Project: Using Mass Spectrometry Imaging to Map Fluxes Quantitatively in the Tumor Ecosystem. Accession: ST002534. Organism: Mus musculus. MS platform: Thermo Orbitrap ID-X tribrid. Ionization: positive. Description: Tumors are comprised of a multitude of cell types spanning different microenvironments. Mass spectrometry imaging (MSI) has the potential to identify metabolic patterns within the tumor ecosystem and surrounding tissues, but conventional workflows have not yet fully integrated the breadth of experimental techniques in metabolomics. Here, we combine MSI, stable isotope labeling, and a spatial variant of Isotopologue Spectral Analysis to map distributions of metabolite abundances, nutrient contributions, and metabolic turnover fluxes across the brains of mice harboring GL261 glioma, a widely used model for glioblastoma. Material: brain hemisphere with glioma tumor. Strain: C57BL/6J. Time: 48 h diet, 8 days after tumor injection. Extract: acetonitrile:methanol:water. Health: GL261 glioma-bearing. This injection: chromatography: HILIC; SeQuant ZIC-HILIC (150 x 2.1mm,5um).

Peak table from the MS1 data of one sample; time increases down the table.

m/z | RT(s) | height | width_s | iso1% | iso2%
348.054 | 360 | 4.8e4 | 9 | - | -
136.059 | 360 | 3.6e4 | 9 | - | -
144.066 | 360 | 2.6e4 | 10 | - | -
760.585 | 360 | 2.4e4 | 9 | - | -
126.030 | 360 | 2.1e4 | 7 | - | -
126.015 | 360 | 2.1e4 | 7 | - | -
517.121 | 360 | 1.6e4 | 7 | - | -
191.102 | 362 | 7.4e4 | 7 | - | -
251.070 | 362 | 5.2e4 | 7 | - | -
349.061 | 362 | 4.5e4 | 9 | - | -
370.052 | 362 | 4.2e4 | 11 | - | -
241.129 | 362 | 1.7e4 | 5 | - | -
495.067 | 362 | 1.4e4 | 14 | - | -
87.017 | 364 | 6.4e4 | 10 | - | -
258.097 | 364 | 5.9e4 | 10 | - | -
127.019 | 364 | 5.5e4 | 9 | - | -
820.148 | 364 | 4.5e4 | 9 | - | -
88.112 | 364 | 4.2e4 | 52 | - | -
398.033 | 364 | 4.1e4 | 14 | - | -
541.148 | 364 | 3.6e4 | 9 | - | -
86.060 | 364 | 3.5e4 | 9 | - | -
523.048 | 364 | 3.4e4 | 14 | - | -
753.091 | 364 | 2.5e4 | 9 | - | -
876.110 | 365 | 8.0e4 | 9 | - | -
108.010 | 365 | 7.6e4 | 12 | - | -
148.004 | 365 | 7.4e4 | 16 | - | -
336.087 | 365 | 5.6e4 | 7 | - | -
378.047 | 365 | 5.2e4 | 9 | - | -
110.007 | 365 | 3.3e4 | 10 | - | -
98.984 | 367 | 3.6e4 | 7 | - | -
666.132 | 369 | 6.9e4 | 10 | - | -
186.106 | 370 | 4.6e4 | 7 | - | -
132.085 | 372 | 5.3e4 | 19 | - | -
233.059 | 372 | 5.1e4 | 12 | - | -
280.092 | 372 | 4.9e4 | 10 | - | -
154.059 | 372 | 4.5e4 | 10 | - | -
80.049 | 372 | 3.9e4 | 57 | - | -
131.622 | 372 | 3.4e4 | 15 | - | -
132.038 | 374 | 7.4e4 | 15 | - | -
91.029 | 374 | 5.6e4 | 14 | - | -
132.532 | 374 | 5.2e4 | 14 | - | -
311.090 | 374 | 2.6e4 | 12 | - | -
87.055 | 376 | 7.3e4 | 10 | - | -
132.039 | 377 | 6.5e4 | 14 | - | -
132.091 | 377 | 6.3e4 | 9 | - | -
87.078 | 377 | 2.1e4 | 12 | - | -
123.055 | 379 | 6.6e4 | 7 | - | -
132.031 | 379 | 5.2e4 | 15 | - | -
343.165 | 379 | 4.8e4 | 15 | - | -
132.052 | 379 | 4.4e4 | 12 | - | -
132.101 | 379 | 4.3e4 | 15 | - | -
132.122 | 379 | 4.2e4 | 12 | - | -
116.143 | 379 | 3.2e4 | 9 | - | -
332.562 | 381 | 5.1e4 | 9 | - | -
85.028 | 382 | 5.4e4 | 7 | - | -
473.120 | 382 | 4.8e4 | 7 | - | -
131.034 | 382 | 3.7e4 | 9 | - | -
130.159 | 382 | 2.7e4 | 12 | - | -
131.052 | 384 | 5.3e4 | 17 | - | -
123.055 | 386 | 4.9e4 | 7 | - | -
146.980 | 388 | 3.0e4 | 7 | - | -
213.098 | 388 | 1.8e4 | 17 | - | -
87.043 | 389 | 7.6e4 | 7 | - | -
131.047 | 389 | 5.1e4 | 9 | - | -
171.113 | 389 | 4.1e4 | 16 | - | -
104.037 | 389 | 2.9e4 | 12 | - | -
194.084 | 389 | 2.5e4 | 12 | - | -
245.113 | 389 | 2.5e4 | 9 | - | -
425.044 | 391 | 2.0e4 | 9 | - | -
121.966 | 391 | 1.5e4 | 9 | - | -
80.049 | 393 | 6.2e4 | 14 | - | -
125.000 | 393 | 5.1e4 | 14 | - | -
330.142 | 393 | 4.0e4 | 9 | - | -
185.070 | 393 | 2.9e4 | 9 | - | -
176.102 | 395 | 7.3e4 | 7 | - | -
116.034 | 395 | 7.2e4 | 9 | - | -
427.106 | 396 | 7.0e4 | 10 | - | -
185.074 | 396 | 6.0e4 | 26 | - | -
133.061 | 396 | 5.4e4 | 12 | - | -
74.023 | 396 | 4.4e4 | 9 | - | -
389.121 | 396 | 3.2e4 | 10 | - | -
144.066 | 396 | 2.6e4 | 12 | - | -
105.076 | 396 | 1.9e4 | 10 | - | -
830.105 | 396 | 1.9e4 | 19 | - | -
105.067 | 396 | 1.6e4 | 14 | - | -
68.049 | 396 | 1.6e4 | 14 | - | -
395.161 | 396 | 1.6e4 | 23 | - | -
203.085 | 396 | 1.5e4 | 26 | - | -
104.064 | 396 | 1.4e4 | 9 | - | -
103.131 | 396 | 1.4e4 | 21 | - | -
381.104 | 398 | 4.8e4 | 9 | - | -
74.024 | 398 | 4.6e4 | 10 | - | -
250.140 | 398 | 3.2e4 | 7 | - | -
198.037 | 398 | 3.0e4 | 9 | - | -
367.132 | 398 | 2.7e4 | 7 | - | -
340.028 | 398 | 2.6e4 | 7 | - | -
87.057 | 398 | 2.4e4 | 9 | - | -
104.065 | 398 | 1.7e4 | 9 | - | -
222.029 | 398 | 1.2e4 | 10 | - | -
100.076 | 398 | 1.1e4 | 21 | - | -
104.078 | 398 | 9.6e3 | 10 | - | -
88.047 | 400 | 7.8e4 | 14 | - | -
173.479 | 400 | 7.0e4 | 15 | - | -
275.053 | 400 | 3.6e4 | 9 | - | -
173.020 | 400 | 2.9e4 | 10 | - | -
284.033 | 400 | 1.3e4 | 7 | - | -
118.060 | 401 | 4.0e4 | 9 | - | -
195.003 | 401 | 3.9e4 | 12 | - | -
88.112 | 401 | 3.7e4 | 15 | - | -
212.091 | 401 | 3.3e4 | 14 | - | -
378.069 | 401 | 2.7e4 | 5 | - | -
130.159 | 401 | 2.5e4 | 12 | - | -
83.060 | 403 | 1.3e4 | 18 | - | -
133.062 | 403 | 6.8e3 | 20 | - | -
98.983 | 405 | 7.9e4 | 9 | - | -
198.052 | 405 | 5.6e4 | 7 | 11 | -
384.115 | 405 | 5.0e4 | 11 | - | -
168.044 | 405 | 1.9e4 | 11 | - | -
250.998 | 405 | 1.3e4 | 7 | - | -
138.091 | 405 | 1.3e4 | 16 | - | -
131.118 | 405 | 7.7e3 | 34 | - | -
111.055 | 405 | 7.2e3 | 31 | - | -
216.059 | 407 | 6.9e4 | 7 | - | -
86.096 | 407 | 4.1e4 | 11 | - | -
104.037 | 407 | 2.4e4 | 11 | - | -
136.062 | 407 | 2.2e4 | 16 | - | -
90.091 | 407 | 2.0e4 | 7 | - | -
400.075 | 407 | 1.8e4 | 7 | - | -
347.025 | 407 | 1.7e4 | 12 | - | -
176.962 | 407 | 1.6e4 | 16 | - | -
263.050 | 407 | 1.4e4 | 32 | - | -
158.154 | 407 | 1.3e4 | 7 | - | -
423.075 | 407 | 1.3e4 | 7 | - | -
113.107 | 407 | 6.9e3 | 11 | - | -
151.087 | 407 | 5.8e3 | 29 | - | -
238.045 | 408 | 6.8e4 | 11 | - | -
399.129 | 408 | 6.4e4 | 9 | - | -
329.149 | 408 | 5.4e4 | 9 | - | -
430.086 | 408 | 4.6e4 | 9 | - | -
194.085 | 408 | 4.5e4 | 56 | - | -
119.058 | 408 | 4.4e4 | 9 | - | -
540.100 | 408 | 4.1e4 | 7 | - | -
231.098 | 408 | 3.5e4 | 9 | - | -
116.143 | 408 | 3.2e4 | 16 | - | -
123.055 | 408 | 2.9e4 | 12 | - | -
76.039 | 408 | 2.9e4 | 12 | - | -
73.040 | 408 | 2.7e4 | 5 | - | -
205.082 | 408 | 2.7e4 | 9 | - | -
156.076 | 408 | 2.6e4 | 9 | - | -
249.063 | 408 | 2.1e4 | 11 | - | -
101.033 | 408 | 1.7e4 | 11 | - | -
213.016 | 408 | 1.6e4 | 5 | - | -
301.127 | 408 | 1.5e4 | 9 | - | -
453.101 | 408 | 1.5e4 | 7 | - | -
104.107 | 408 | 1.2e4 | 9 | - | -
221.065 | 408 | 1.2e4 | 11 | - | -
294.040 | 408 | 1.1e4 | 7 | - | -
335.064 | 408 | 9.7e3 | 7 | - | -
261.058 | 408 | 8.6e3 | 14 | - | -
132.055 | 408 | 3.8e3 | 22 | - | -
83.060 | 410 | 3.1e4 | 11 | - | -
127.073 | 410 | 3.0e4 | 14 | - | -
105.045 | 410 | 2.3e4 | 18 | - | -
112.051 | 410 | 2.3e4 | 11 | - | -
121.966 | 410 | 1.4e4 | 14 | - | -
100.051 | 410 | 1.3e4 | 7 | - | -
93.045 | 410 | 8.6e3 | 18 | - | -
114.091 | 410 | 8.1e3 | 14 | - | -
132.102 | 410 | 7.6e3 | 9 | - | -
246.181 | 410 | 7.2e3 | 16 | - | -
113.070 | 412 | 2.3e4 | 16 | - | -
170.092 | 412 | 2.2e4 | 14 | - | -
511.097 | 412 | 2.1e4 | 7 | - | -
176.971 | 412 | 1.7e4 | 20 | - | -
255.064 | 412 | 1.4e4 | 9 | - | -
209.103 | 412 | 1.2e4 | 13 | - | -
103.075 | 412 | 1.0e4 | 24 | - | -
271.103 | 412 | 9.4e3 | 9 | - | -
234.077 | 412 | 9.4e3 | 11 | - | -
245.061 | 412 | 6.9e3 | 9 | - | -
125.107 | 412 | 5.6e3 | 25 | - | -
194.117 | 412 | 4.6e3 | 16 | - | -
171.113 | 414 | 5.3e4 | 26 | - | -
115.086 | 414 | 2.9e4 | 7 | - | -
146.980 | 414 | 2.5e4 | 14 | - | -
775.135 | 414 | 1.8e4 | 7 | - | -
158.154 | 414 | 1.8e4 | 24 | - | -
249.096 | 414 | 1.7e4 | 9 | - | -
309.129 | 414 | 1.4e4 | 9 | - | -
259.113 | 414 | 1.3e4 | 27 | - | -
100.076 | 414 | 7.5e3 | 24 | - | -
89.060 | 414 | 5.6e3 | 34 | - | -
144.982 | 416 | 6.1e4 | 15 | - | -
116.071 | 416 | 2.1e4 | 13 | - | -
90.091 | 416 | 2.1e4 | 15 | - | -
198.085 | 416 | 2.0e4 | 11 | - | -
93.040 | 416 | 1.4e4 | 18 | - | -
191.066 | 416 | 1.3e4 | 11 | - | -
114.055 | 416 | 1.3e4 | 9 | - | -
141.066 | 416 | 9.0e3 | 7 | - | -
